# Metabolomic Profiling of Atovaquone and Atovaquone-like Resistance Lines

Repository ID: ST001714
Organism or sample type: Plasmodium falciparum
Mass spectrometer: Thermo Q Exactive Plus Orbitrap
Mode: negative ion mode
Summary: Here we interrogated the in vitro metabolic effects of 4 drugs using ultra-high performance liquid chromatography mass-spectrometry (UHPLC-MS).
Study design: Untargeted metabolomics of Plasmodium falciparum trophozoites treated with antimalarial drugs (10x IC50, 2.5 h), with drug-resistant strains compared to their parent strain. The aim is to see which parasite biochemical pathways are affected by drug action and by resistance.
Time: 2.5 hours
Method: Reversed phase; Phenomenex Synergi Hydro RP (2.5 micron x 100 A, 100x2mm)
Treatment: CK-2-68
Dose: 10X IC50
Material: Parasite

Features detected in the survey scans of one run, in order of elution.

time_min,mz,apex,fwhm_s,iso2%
17.87,275.187,1.8e5,7,16
17.87,452.314,1.2e5,7,-
17.88,453.443,1.4e5,5,-
17.88,338.271,1.2e5,7,-
17.89,284.151,1.7e5,7,-
17.89,533.394,1.7e5,5,-
17.91,439.319,3.3e5,5,-
17.91,595.444,1.5e5,6,-
17.91,484.339,1.1e5,18,-
17.91,294.133,9.2e4,28,-
17.92,434.303,3.9e5,7,-
17.92,309.151,2.9e5,12,-
17.92,526.386,1.5e5,17,-
17.93,511.339,1.3e5,16,-
17.93,290.158,1.3e5,12,-
17.93,539.334,1.2e5,10,-
17.93,261.171,1.1e5,13,-
17.93,386.255,4.3e5,14,-
17.93,469.292,4.0e5,9,-
17.93,385.271,2.5e5,16,-
17.93,436.319,2.0e5,11,-
17.93,497.324,1.4e5,11,-
17.93,718.397,9.2e4,6,-
17.94,525.355,4.4e5,12,-
17.94,298.943,3.0e5,5,-
17.94,324.122,2.6e5,9,-
17.94,253.192,1.9e5,10,-
17.94,262.122,1.8e5,12,31
17.94,413.266,1.5e5,9,-
17.94,326.070,1.2e5,5,-
17.94,524.287,1.0e5,9,-
17.94,973.548,9.3e4,7,-
17.94,311.123,9.0e4,8,-
17.94,292.154,9.0e4,10,-
17.95,467.312,6.6e5,7,-
17.95,457.328,4.6e5,8,-
17.95,272.150,3.3e5,7,-
17.95,480.344,1.6e5,7,-
17.95,322.133,1.4e5,15,-
17.95,284.104,1.3e5,10,-
17.96,300.182,2.6e5,14,-
17.97,468.308,7.0e5,6,4
17.97,485.323,5.4e5,7,-
17.97,524.371,2.4e5,16,-
17.97,328.177,1.8e5,12,-
17.97,540.365,1.8e5,10,-
17.97,538.350,1.6e5,8,-
17.97,521.323,1.0e5,8,-
17.97,507.269,9.0e4,5,-
17.98,485.340,2.1e5,9,-
17.99,439.282,1.2e5,15,-
18.00,471.308,6.4e5,8,6
18.00,523.339,3.3e5,12,-
18.00,294.171,2.9e5,8,-
18.00,260.150,1.6e5,14,-
18.00,482.360,1.1e5,12,-
18.00,449.303,1.0e5,7,-
18.00,483.308,8.9e4,16,-
18.01,452.266,3.8e5,6,-
18.01,470.324,3.3e5,13,-
18.01,533.394,2.0e5,7,-
18.01,330.177,1.1e5,15,-
18.02,256.228,1.3e5,7,-
18.03,345.281,2.4e5,6,-
18.03,366.263,2.3e5,9,-
18.03,317.208,1.0e5,8,-
18.04,343.261,2.9e5,8,-
18.04,497.360,1.7e5,11,-
18.04,495.344,1.5e5,17,-
18.04,303.193,1.3e5,7,-
18.04,512.371,1.3e5,9,-
18.07,499.449,1.2e5,6,-
18.09,354.265,1.4e5,7,-
18.09,250.158,1.1e5,5,-
18.09,390.285,1.0e5,8,-
18.11,284.224,5.4e5,8,-
18.11,483.345,2.5e5,4,-
18.11,522.355,2.3e5,6,-
18.11,495.417,1.8e5,7,-
18.11,566.454,1.4e5,16,-
18.11,344.980,1.3e5,5,-
18.11,310.239,1.1e5,6,-
18.12,346.186,5.4e5,5,-
18.12,455.350,4.0e5,4,-
18.12,481.329,3.7e5,5,-
18.12,286.239,2.9e5,31,-
18.12,345.189,2.8e5,5,27
18.12,301.258,2.6e5,32,-
18.12,418.264,2.4e5,5,-
18.12,489.295,2.2e5,6,-
18.12,295.203,1.9e5,8,-
18.12,399.287,1.3e5,5,-
18.12,493.329,1.2e5,23,-
18.12,267.172,1.1e5,10,-
18.12,400.271,1.1e5,5,-
18.12,369.276,1.1e5,9,-
18.12,506.360,9.6e4,7,-
18.12,454.282,9.5e4,5,-
18.13,322.164,2.9e5,6,-
18.13,432.280,1.3e5,4,-
18.13,340.286,9.0e4,7,-
18.14,328.286,1.3e5,8,-
18.15,251.132,3.0e5,7,-
18.15,468.309,2.1e5,9,-
18.15,438.287,1.5e5,5,-
18.15,482.324,1.3e5,5,-
18.15,453.334,1.0e5,11,-
18.16,351.266,3.6e5,7,-
18.17,301.177,4.2e5,7,-
18.18,282.948,1.3e5,5,-
18.19,292.153,2.5e5,7,-
18.19,520.376,9.2e4,7,-
18.20,536.371,2.8e5,9,-
18.20,335.170,2.5e5,7,-
18.20,421.308,2.3e5,7,-
18.20,439.318,2.1e5,9,-
18.20,337.287,1.5e5,7,-
18.20,440.303,1.5e5,6,-
18.20,539.371,1.3e5,8,-
18.20,334.173,1.2e5,7,-
18.21,509.324,2.0e5,6,-
18.23,456.298,2.0e5,6,-
18.23,333.219,1.4e5,7,-
18.24,267.208,2.0e5,8,-
18.24,386.328,1.0e5,8,-
18.24,566.334,9.1e4,5,-
18.25,399.203,1.7e5,6,-
18.25,528.355,1.4e5,5,-
18.26,454.329,2.0e5,6,-
18.26,473.324,1.3e5,7,-
18.27,525.355,4.3e5,9,-
18.28,286.166,4.3e5,11,-
18.28,542.381,2.4e5,5,-
18.28,597.413,1.8e5,5,-
18.28,334.180,1.1e5,8,-
18.29,404.227,1.6e5,8,-
18.29,349.196,1.5e5,7,-
18.29,495.308,9.9e4,8,-
18.29,256.192,9.0e4,12,-
18.31,526.387,2.5e5,11,-
18.31,330.193,1.2e5,31,-
18.31,307.155,1.1e5,6,-
18.32,270.244,2.4e5,38,-
18.32,428.314,2.3e5,10,-
18.32,335.211,1.0e5,10,-
18.32,352.213,9.7e4,61,-
18.32,356.281,9.5e4,7,-
18.32,354.193,9.5e4,7,-
18.33,301.214,1.3e5,24,-
18.35,298.275,3.2e5,6,-
18.35,294.244,1.6e5,7,-
18.35,313.120,1.1e5,8,-
18.36,285.182,1.7e5,7,-
18.37,356.208,3.9e5,8,-
18.37,510.392,1.5e5,16,-
18.37,342.193,9.3e4,26,-
18.38,540.366,1.3e5,16,-
18.40,937.242,2.7e5,13,14
18.40,284.151,2.2e5,7,-
18.41,313.214,4.0e5,10,-
18.41,359.292,3.7e5,8,-
18.41,344.208,9.4e4,40,-
18.42,393.349,1.5e5,7,-
18.43,266.176,4.4e5,16,-
18.43,252.197,4.0e5,7,-
18.43,453.371,2.8e5,7,-
18.43,269.140,1.9e5,7,-
18.43,347.211,1.2e5,8,-
18.44,509.360,3.8e5,14,-
18.44,395.292,2.6e5,13,-
18.44,267.208,2.5e5,7,-
18.44,479.350,2.1e5,7,-
18.44,538.386,1.5e5,16,-
18.47,315.265,5.6e5,7,-
18.47,312.182,4.2e5,27,-
18.47,353.281,1.9e5,14,-
18.48,468.117,1.7e5,14,-
18.48,299.198,1.5e5,8,-
18.48,291.172,1.1e5,6,-
18.49,284.187,5.5e5,12,-
18.49,329.245,5.3e5,13,-
18.49,566.454,3.5e5,7,-
18.49,327.229,2.4e5,7,-
18.49,255.172,1.0e5,11,-
18.50,339.302,5.4e5,11,-
18.50,522.355,3.6e5,5,-
18.50,385.308,1.5e5,15,-
18.50,495.345,1.4e5,14,-
18.50,264.161,1.3e5,8,-
18.50,427.355,1.0e5,12,-
18.51,272.187,5.0e5,14,-
18.51,401.339,4.0e5,11,-
18.51,375.279,2.8e5,7,32
18.51,523.339,2.8e5,20,-
18.51,272.151,1.2e5,7,-
18.52,295.203,5.5e5,12,-
18.52,580.434,1.1e5,10,-
18.53,264.197,6.6e5,12,-
18.54,536.371,3.9e5,6,-
18.54,580.470,3.0e5,6,-
